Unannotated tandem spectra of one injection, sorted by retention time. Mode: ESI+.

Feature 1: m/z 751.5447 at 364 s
m/z;Height
109.1000;0.048
132.9811;0.049
145.1048;0.034
200.9005;0.037
269.2307;0.040
339.7985;0.040
361.2144;0.037
361.2754;1.000
362.2789;0.316
364.2647;0.068
369.3459;0.037
385.2718;0.042
387.2863;0.129
390.2285;0.051
390.2755;0.310
464.3163;0.035
473.1150;0.034
484.2798;0.037
609.4442;0.035
609.5262;0.214
610.5328;0.089
612.5392;0.037
709.3904;0.077
711.3795;0.053
712.3997;0.044
748.5127;0.042
749.5370;0.034
751.5538;0.207

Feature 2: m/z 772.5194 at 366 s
m/z;Height
88.0499;0.196
111.1197;0.227
131.0823;0.233
164.0084;0.607
172.1342;0.221
184.0793;0.178
227.1816;0.196
281.1384;0.196
301.9996;0.202
326.2397;0.215
385.2602;0.221
387.2897;0.490
421.3440;0.184
544.6694;0.196
559.5146;0.570
601.4618;0.337
605.2800;0.196
627.5428;0.196
628.5245;0.190
630.5519;0.184
683.5797;0.215
727.4747;0.202
728.2621;0.227
729.4822;1.000
730.4825;0.331
768.5079;0.215
769.4986;0.288
770.4963;0.472

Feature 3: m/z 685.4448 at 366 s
m/z;Height
161.0092;0.061
179.0735;0.067
208.0572;0.057
208.9121;0.057
239.0909;0.073
281.2621;0.061
293.2069;0.071
306.8989;0.061
346.7685;0.055
348.8843;0.080
352.7980;0.052
355.9125;0.053
357.2052;0.057
429.0996;0.067
543.7762;0.055
559.5163;0.074
560.5098;0.065
569.2976;0.078
592.9980;0.078
608.3841;0.071
619.5774;0.053
626.7516;0.057
637.4445;0.067
644.9651;0.067
647.4254;0.071
651.3750;0.053
660.5599;0.057
685.4400;1.000

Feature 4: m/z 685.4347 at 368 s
m/z;Height
136.0586;0.039
184.0748;0.032
184.8816;0.051
242.0279;0.037
280.8272;0.034
281.2503;0.052
323.1547;0.080
333.1122;0.034
338.8319;0.048
351.1521;0.052
353.2549;0.036
371.1067;0.032
373.0926;0.036
459.7628;0.034
524.6398;0.038
559.5090;0.034
579.3865;0.044
589.0112;0.038
592.5402;0.044
593.4496;0.032
611.5112;0.040
629.9886;0.051
636.0684;0.032
644.9429;0.046
645.4497;0.053
648.3461;0.036
683.4321;0.040
685.4370;1.000

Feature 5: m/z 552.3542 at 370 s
m/z;Height
121.0620;0.034
185.1341;0.042
188.1564;0.034
207.0693;0.047
216.9414;0.062
257.1000;0.038
264.9639;0.038
282.1780;0.041
282.3023;0.067
315.1675;0.062
317.0118;0.040
318.9116;0.034
373.2444;0.042
434.2089;0.042
462.7056;0.035
473.6818;0.041
486.9603;0.041
488.4789;0.042
489.3022;0.036
489.5146;0.045
508.3504;0.047
511.2546;0.045
511.3586;0.036
521.3702;0.038
547.3452;0.058
549.4572;0.078
550.5027;0.038
550.6299;1.000

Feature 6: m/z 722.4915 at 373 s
m/z;Height
171.1015;0.046
203.1802;0.082
266.2809;0.073
269.2227;0.054
271.2401;0.058
279.2671;0.108
301.0119;0.053
339.1647;0.052
361.2740;0.476
362.2740;0.128
364.2650;0.198
389.9841;0.052
409.1066;0.050
439.2072;0.070
440.2160;0.088
495.2621;0.063
548.9940;0.058
551.3304;0.299
552.3259;0.138
583.5259;0.085
607.3994;0.050
663.4569;0.139
664.4455;0.059
685.4341;1.000
685.9010;0.050
686.4403;0.538
687.4329;0.064
720.5505;0.050

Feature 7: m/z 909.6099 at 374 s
m/z;Height
124.0888;0.245
246.8576;0.078
247.1651;1.000
248.1755;0.120
249.1690;0.091
286.0792;0.102
304.2686;0.091
309.1998;0.117
326.0554;0.076
369.3493;0.076
400.8152;0.078
401.3137;0.107
412.9904;0.084
462.6733;0.084
471.3424;0.073
493.3597;0.104
497.8771;0.086
509.9972;0.094
531.0089;0.094
570.4213;0.076
593.2486;0.076
681.3796;0.097
685.4346;0.099
707.6767;0.091
742.3909;0.107
842.5177;0.084
866.3012;0.099
906.6994;0.125

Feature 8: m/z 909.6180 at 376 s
m/z;Height
124.0887;0.400
126.0860;0.060
149.0879;0.048
189.1161;0.061
205.0911;0.058
217.0789;0.063
242.1353;0.084
244.1218;0.112
247.1688;1.000
248.1689;0.105
284.8173;0.055
374.9067;0.049
400.7359;0.072
532.5795;0.051
559.5159;0.124
570.9592;0.057
637.6042;0.048
664.5952;0.057
685.4313;0.226
686.4409;0.105
735.3609;0.073
743.3867;0.085
782.1615;0.058
806.1153;0.054
829.7957;0.048
865.3184;0.106
866.3038;0.109
874.5657;0.051

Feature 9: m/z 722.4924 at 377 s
m/z;Height
361.2753;0.087
439.2059;0.021
495.2700;0.042
551.3303;0.052
607.3945;0.051
608.3941;0.023
663.4527;0.116
664.4652;0.067
685.4351;1.000
686.4371;0.251

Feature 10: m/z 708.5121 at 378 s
m/z;Height
177.1276;0.041
210.1524;0.054
289.1090;0.044
328.0821;0.041
374.7451;0.056
383.1372;0.063
439.2026;0.123
440.2021;0.069
495.2672;0.353
496.2476;0.092
542.2314;0.043
551.3317;0.767
552.3225;0.206
553.3334;0.043
583.3200;0.050
604.4521;0.045
607.3910;0.642
608.1994;0.044
608.3910;0.225
609.3900;0.053
639.5205;0.043
663.4506;1.000
664.3861;0.045
664.4622;0.526
671.2329;0.061
705.4328;0.083
705.5345;0.054
708.5184;0.429

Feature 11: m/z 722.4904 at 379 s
m/z;Height
361.2755;0.041
495.2659;0.037
551.3279;0.061
607.3864;0.068
608.3987;0.023
663.4561;0.129
664.4590;0.043
685.4354;1.000
686.4390;0.314
687.4397;0.023

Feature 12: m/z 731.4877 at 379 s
m/z;Height
143.0297;0.029
224.8781;0.036
273.9030;0.030
332.1076;0.032
342.7731;0.029
353.8145;0.029
460.7570;0.028
507.4049;0.027
511.3730;0.030
530.4326;0.043
535.0534;0.028
548.7194;0.036
555.3418;0.027
565.9669;0.029
587.5253;0.029
601.1638;0.030
663.4490;0.034
672.1169;0.040
685.4324;0.066
686.4342;0.527
686.6847;0.032
687.4404;1.000
688.4435;0.209
689.0706;0.035
689.4490;0.056
727.4537;0.029
728.4543;0.031
729.4293;0.031

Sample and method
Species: Homo sapiens
Instrument: maXis
Preparation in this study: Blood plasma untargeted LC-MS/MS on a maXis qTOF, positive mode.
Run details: treatment: probe drugs (omeprazole, dextromethorphan, caffeine, midazolam); method: LC-MS/MS positive mode maXis; material: blood plasma; time: 360 min after dosing; clinical group: before antibiotics
Title: INN - Drug Metabolism Blood
